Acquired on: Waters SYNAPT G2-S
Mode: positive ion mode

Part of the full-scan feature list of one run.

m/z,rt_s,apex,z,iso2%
371.0980,718,4.1e2,-,-
292.1915,718,3.6e2,-,-
149.0601,722,4.4e2,-,-
313.1866,722,3.9e2,-,-
290.1744,726,7.0e2,-,-
505.1030,726,5.4e2,-,-
281.1860,726,4.9e2,-,-
423.2184,726,4.5e2,-,-
585.3594,726,3.9e2,-,-
212.8456,726,3.9e2,-,-
252.1220,726,3.2e2,-,-
151.0978,726,3.2e2,-,-
489.2873,730,6.0e2,-,-
495.2658,730,3.9e2,-,-
196.1318,730,3.5e2,-,-
723.4979,735,4.3e2,-,-
515.5345,735,3.8e2,-,-
816.6410,735,3.7e2,-,-
234.1847,738,4.8e2,-,-
129.1025,738,4.3e2,-,-
130.0864,738,3.5e2,-,-
837.6085,743,5.6e2,-,-
462.2892,743,5.3e2,-,-
379.1929,743,4.8e2,-,-
212.2006,743,4.7e2,-,-
607.4664,743,4.6e2,-,-
225.1953,743,4.4e2,-,-
745.5468,743,4.4e2,-,-
523.0197,743,4.2e2,-,-
196.8775,747,5.8e2,-,-
750.5607,747,5.0e2,-,-
774.5913,747,4.9e2,-,-
326.1927,747,3.9e2,-,-
298.2184,750,4.9e2,-,-
331.2066,750,4.8e2,-,-
228.1015,755,5.5e2,-,-
206.1388,755,4.9e2,-,-
816.6508,755,4.9e2,-,-
146.0636,755,4.1e2,-,-
309.1881,758,6.8e2,-,-
139.1231,758,5.1e2,-,-
343.0152,758,4.8e2,-,-
166.0861,758,4.1e2,-,-
156.0761,758,3.9e2,-,-
310.1494,758,3.6e2,-,-
305.1571,763,3.7e2,-,-
688.2068,767,6.4e2,-,-
112.8959,767,4.9e2,-,-
786.5951,772,6.5e2,-,-
237.1586,772,5.9e2,-,-
383.2511,772,5.4e2,-,-
248.1630,772,5.3e2,-,-
219.1862,772,5.2e2,-,-
446.1338,772,4.6e2,-,-
173.1309,772,3.4e2,-,-
158.9504,775,4.2e2,-,-
283.2626,775,4.0e2,-,-
702.4109,775,3.8e2,-,-
262.1796,779,4.1e2,-,-
538.1592,779,4.1e2,-,-
164.0913,779,3.7e2,-,-
222.1683,779,3.6e2,-,-
328.2091,783,6.9e2,-,-
486.3024,783,5.2e2,-,-
170.1177,783,4.4e2,-,-
689.1962,783,4.3e2,-,-
197.1288,783,4.2e2,-,-
787.5924,787,6.9e2,-,-
523.2619,787,6.5e2,-,-
837.6100,787,6.0e2,-,-
750.5157,787,5.0e2,-,-
292.1897,787,4.7e2,-,-
324.2002,787,3.9e2,-,-
284.2943,787,3.8e2,-,-
256.2635,787,3.1e2,-,-
710.1995,792,6.9e2,-,-
212.8510,792,5.2e2,-,-
416.0354,792,5.0e2,-,-
228.1700,792,4.8e2,-,-
178.1227,792,4.1e2,-,-
211.6408,795,5.9e2,-,-
349.1845,795,4.8e2,-,-
156.9621,795,3.7e2,-,-
388.3927,795,3.5e2,-,-
363.1659,795,3.0e2,-,-
688.1857,800,6.3e2,-,-
164.1280,800,5.8e2,-,-
523.9961,800,5.6e2,-,-
347.3136,800,4.8e2,-,-
371.1017,800,4.1e2,-,-
184.1695,804,4.9e2,-,-
410.2832,804,4.5e2,-,-
102.0918,804,4.0e2,-,-
130.0497,804,3.9e2,-,-
252.1959,807,6.6e2,-,-
325.2124,807,5.6e2,-,-
184.1807,807,4.1e2,-,-
439.1994,807,3.8e2,-,-
750.5626,807,3.3e2,-,-
266.1589,812,4.0e2,-,-
